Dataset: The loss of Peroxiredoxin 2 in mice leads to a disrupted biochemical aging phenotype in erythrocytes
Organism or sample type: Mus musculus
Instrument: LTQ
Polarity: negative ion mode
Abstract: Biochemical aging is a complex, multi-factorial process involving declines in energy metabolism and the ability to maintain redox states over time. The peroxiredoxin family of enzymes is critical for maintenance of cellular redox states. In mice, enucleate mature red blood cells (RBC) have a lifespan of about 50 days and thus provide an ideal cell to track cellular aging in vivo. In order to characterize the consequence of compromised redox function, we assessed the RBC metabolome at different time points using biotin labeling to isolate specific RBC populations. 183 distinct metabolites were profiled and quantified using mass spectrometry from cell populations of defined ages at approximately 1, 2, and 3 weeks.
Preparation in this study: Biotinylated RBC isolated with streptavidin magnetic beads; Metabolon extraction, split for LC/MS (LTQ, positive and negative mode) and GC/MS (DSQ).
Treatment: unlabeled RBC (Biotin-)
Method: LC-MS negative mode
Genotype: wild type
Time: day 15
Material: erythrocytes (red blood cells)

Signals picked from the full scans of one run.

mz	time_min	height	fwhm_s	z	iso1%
375.1	1.40	1.9e3	1	-	-
305.1	1.40	1.1e3	2	-	-
488.2	1.40	9.5e2	3	-	-
194.2	1.41	6.1e3	3	-	-
130.2	1.41	5.8e3	2	-	-
670.0	1.41	3.2e3	1	1	30
222.2	1.41	2.1e3	7	-	-
289.2	1.41	1.8e3	2	-	-
260.7	1.41	1.3e3	5	-	-
559.2	1.41	1.0e3	4	-	-
217.0	1.42	2.5e3	4	-	-
156.2	1.42	1.8e3	30	-	-
407.0	1.42	1.5e3	3	-	-
373.2	1.42	1.0e3	7	-	-
234.2	1.42	9.9e2	5	-	-
286.2	1.42	9.1e2	12	-	-
459.1	1.43	1.1e3	2	-	-
270.1	1.43	3.2e3	2	-	-
274.7	1.43	1.2e3	3	-	-
207.1	1.45	4.4e3	2	-	-
376.5	1.45	1.2e3	2	-	-
378.1	1.46	2.4e3	2	-	-
285.4	1.46	1.5e3	2	-	-
224.1	1.46	6.8e3	2	-	-
238.1	1.47	1.3e3	3	-	-
308.1	1.47	1.1e3	2	-	-
278.3	1.47	1.1e3	5	-	-
388.4	1.47	1.1e3	3	-	-
239.1	1.48	1.5e3	4	-	-
259.1	1.49	1.5e3	2	-	-
350.2	1.49	1.5e3	6	-	-
251.1	1.49	1.4e3	2	-	-
300.7	1.49	1.0e3	4	-	-
206.0	1.49	9.3e2	3	-	-
254.5	1.52	6.7e3	43	-	-
228.1	1.52	3.4e3	3	-	-
206.2	1.52	1.1e3	11	-	-
302.2	1.52	3.0e3	2	1	22
316.7	1.52	2.4e3	3	-	-
301.2	1.52	1.3e3	3	-	-
120.3	1.53	3.1e3	5	-	-
242.2	1.53	2.3e3	2	-	-
267.1	1.53	1.6e3	6	-	-
390.2	1.53	1.0e3	4	-	-
363.1	1.54	3.8e3	2	-	-
237.1	1.54	1.6e3	3	-	-
247.0	1.54	1.3e3	6	-	-
282.2	1.54	9.3e2	9	-	-
329.3	1.55	1.4e3	8	-	-
259.1	1.56	5.0e3	2	-	-
355.1	1.56	1.5e3	3	-	-
252.3	1.56	1.0e3	7	-	-
222.1	1.56	2.5e3	2	-	-
240.2	1.56	9.2e2	4	-	-
353.2	1.57	2.1e3	2	1	27
268.2	1.57	1.3e3	9	-	-
235.1	1.59	1.1e3	4	-	-
204.2	1.59	1.0e3	5	-	-
300.8	1.60	1.1e3	4	-	-
223.1	1.61	1.1e3	4	-	-
328.7	1.62	1.2e3	15	-	-
328.1	1.62	1.2e3	6	-	-
420.0	1.63	1.4e3	3	-	-
410.0	1.63	1.2e3	2	1	31
286.7	1.63	9.4e2	5	-	-
420.2	1.65	1.3e3	4	-	-
272.1	1.65	1.2e3	3	-	-
247.0	1.65	1.0e3	7	-	-
182.3	1.66	4.5e3	6	-	-
236.2	1.66	1.8e3	2	-	-
297.3	1.66	2.2e3	6	-	-
258.1	1.66	9.1e2	7	-	-
190.2	1.67	3.9e3	2	-	-
228.1	1.67	3.1e3	2	-	-
381.0	1.68	2.1e3	3	1	27
261.0	1.68	1.6e3	4	-	-
398.2	1.68	1.2e3	2	-	-
365.2	1.68	9.6e2	2	-	-
120.4	1.69	3.3e3	7	-	-
222.9	1.69	1.5e3	7	-	-
350.5	1.69	1.2e3	7	-	-
251.1	1.69	4.3e3	2	-	-
237.0	1.71	1.4e3	5	-	-
344.4	1.71	1.1e3	3	-	-
383.2	1.72	2.8e3	1	-	-
443.0	1.72	2.1e3	2	1	43
274.8	1.72	9.8e2	5	-	-
268.5	1.73	1.1e3	4	-	-
286.4	1.73	1.0e3	4	-	-
513.0	1.74	2.0e3	3	-	-
263.0	1.75	1.0e3	4	-	-
421.1	1.76	1.8e3	2	-	-
244.3	1.76	1.7e3	5	-	-
249.0	1.76	1.2e3	3	-	-
265.1	1.78	1.1e3	10	-	-
329.5	1.79	1.0e3	14	-	-
206.1	1.79	9.6e2	6	-	-
189.1	1.80	4.3e3	2	-	-
434.3	1.81	5.9e3	2	-	-
518.7	1.81	1.6e3	2	-	-
540.7	1.81	9.2e2	3	1	43
264.3	1.82	1.2e3	7	-	-
246.6	1.82	1.4e3	11	-	-
282.4	1.82	1.3e3	6	-	-
291.9	1.82	1.2e3	3	-	-
513.1	1.82	9.2e2	2	-	-
285.2	1.83	1.1e3	8	-	-
333.4	1.84	1.7e3	3	-	-
291.1	1.84	9.8e2	5	-	-
193.1	1.85	4.9e3	2	-	-
244.9	1.85	2.5e3	4	-	-
341.2	1.85	2.0e3	3	-	-
286.4	1.85	1.1e3	3	-	-
309.1	1.85	9.5e2	2	-	-
160.2	1.87	1.5e3	13	-	-
570.4	1.87	1.0e3	2	-	-
240.1	1.88	1.3e4	2	-	-
239.1	1.88	2.0e3	2	-	-
272.1	1.88	1.4e3	2	-	-
274.5	1.88	1.3e3	3	-	-
275.9	1.88	1.3e3	2	-	-
451.0	1.88	1.1e3	2	-	-
218.0	1.89	7.9e3	2	-	-
367.2	1.89	5.9e3	2	1	20
233.2	1.89	5.6e3	3	-	-
208.1	1.89	3.1e3	2	-	-
268.2	1.89	1.6e3	3	-	-
715.3	1.89	1.2e3	2	1	39
383.3	1.89	1.1e3	3	-	-
578.3	1.89	1.1e3	2	-	-
385.2	1.89	1.0e3	3	-	-
170.3	1.90	4.5e3	3	-	-
562.2	1.90	1.6e3	2	1	40
226.2	1.90	1.4e3	6	-	-
366.2	1.90	9.1e2	2	-	-
301.2	1.91	9.9e2	16	-	-
286.7	1.91	1.1e3	3	-	-
373.3	1.91	9.8e2	2	-	-
434.3	1.93	3.6e3	1	-	-
518.9	1.93	2.3e3	2	-	-
478.9	1.93	9.5e2	4	-	-
295.1	1.94	4.2e3	2	-	-
377.2	1.94	1.5e3	2	-	-
267.0	1.94	1.3e3	9	-	-
202.2	1.94	1.2e3	4	-	-
223.0	1.95	2.7e3	3	-	-
316.5	1.95	2.1e3	29	-	-
221.1	1.95	1.1e3	4	-	-
443.1	1.95	2.2e3	3	1	30
441.0	1.95	1.3e3	4	-	-
206.2	1.95	1.2e3	6	-	-
312.4	1.97	1.0e3	13	-	-
178.1	1.98	2.9e3	10	-	-
333.6	1.98	1.3e3	17	-	-
250.2	1.98	9.6e2	11	-	-
332.5	1.98	9.1e2	7	-	-
228.3	1.98	3.1e3	6	-	-
264.3	1.98	1.1e3	5	-	-
252.5	1.99	1.1e3	7	-	-
274.8	2.00	9.6e2	3	-	-
266.5	2.01	1.5e3	5	-	-
363.0	2.01	1.3e3	4	-	-
205.1	2.01	2.4e3	3	-	-
373.4	2.01	1.2e3	2	-	-
267.2	2.02	1.5e3	3	-	-
251.0	2.02	1.5e3	8	-	-
234.1	2.03	9.9e2	4	-	-
250.6	2.04	1.6e3	7	-	-
278.2	2.05	9.1e2	5	-	-
328.6	2.05	1.2e3	10	-	-
350.7	2.05	1.0e3	7	-	-
427.1	2.07	2.6e3	2	1	24
267.0	2.07	1.3e3	6	-	-
443.1	2.08	7.8e3	2	1	21
465.1	2.08	1.4e3	2	-	-
329.0	2.08	1.1e3	5	-	-
299.2	2.08	1.0e3	8	-	-
144.3	2.09	2.8e3	5	-	-
471.2	2.09	1.0e3	3	-	-
228.9	2.10	5.1e3	10	-	-
260.4	2.10	1.0e3	2	-	-
120.4	2.11	5.0e3	6	-	-
758.2	2.11	2.1e3	2	1	41
378.4	2.11	9.4e2	5	-	-
156.4	2.11	2.1e3	6	-	-
222.1	2.11	2.0e3	4	-	-
245.2	2.11	1.6e3	5	-	-
265.4	2.11	9.9e2	7	-	-
286.5	2.11	9.7e2	8	-	-
311.3	2.11	9.3e2	5	-	-
160.2	2.12	1.5e3	9	-	-
226.6	2.12	1.4e3	5	-	-
266.3	2.12	1.2e3	4	-	-
328.2	2.12	9.5e2	5	-	-
242.2	2.14	1.6e3	18	-	-
670.2	2.14	9.2e2	5	-	-
269.2	2.15	8.0e3	3	-	-
439.3	2.15	6.3e3	4	1	45
270.1	2.15	3.1e3	3	-	-
647.6	2.15	3.0e3	4	-	-
